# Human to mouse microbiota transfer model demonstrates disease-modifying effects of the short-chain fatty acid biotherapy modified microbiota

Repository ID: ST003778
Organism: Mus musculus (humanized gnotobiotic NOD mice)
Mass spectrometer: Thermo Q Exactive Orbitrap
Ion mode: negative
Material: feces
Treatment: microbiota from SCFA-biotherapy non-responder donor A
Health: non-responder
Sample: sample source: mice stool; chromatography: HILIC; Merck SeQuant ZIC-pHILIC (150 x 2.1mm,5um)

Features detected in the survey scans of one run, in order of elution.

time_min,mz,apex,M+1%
12.01,396.0519,2.3e5,-
12.01,345.0806,2.1e5,-
12.01,279.0718,2.1e5,-
12.03,253.0928,1.7e6,-
12.03,176.0352,5.9e5,-
12.03,309.1201,2.3e5,-
12.03,440.1412,2.3e5,-
12.04,173.0817,6.8e5,-
12.04,274.0553,6.8e5,-
12.04,206.0669,4.1e5,-
12.04,345.1103,2.4e5,-
12.04,289.0718,2.3e5,-
12.04,165.0768,2.2e5,-
12.06,204.0299,1.2e6,-
12.06,205.0350,6.5e5,-
12.06,150.0556,3.1e5,-
12.06,321.0618,2.5e5,-
12.06,108.0454,2.4e5,-
12.06,113.0356,2.3e5,-
12.06,305.1355,2.1e5,-
12.06,258.1823,2.0e5,-
12.07,305.0208,4.8e5,-
12.07,185.0567,4.2e5,-
12.07,290.1430,3.3e5,-
12.07,303.1080,2.5e5,-
12.07,254.0776,2.5e5,-
12.07,253.0792,2.3e5,-
12.07,212.0314,2.2e5,-
12.07,364.1238,2.2e5,-
12.07,142.0621,2.1e5,-
12.10,237.0879,2.5e5,-
12.10,353.1461,2.5e5,-
12.10,237.0407,2.2e5,-
12.12,180.0595,8.5e5,-
12.12,244.0460,8.0e5,-
12.12,283.9871,6.6e5,-
12.12,338.0957,2.5e5,-
12.12,385.0608,2.1e5,-
12.12,149.0572,2.1e5,-
12.12,301.0565,2.0e5,-
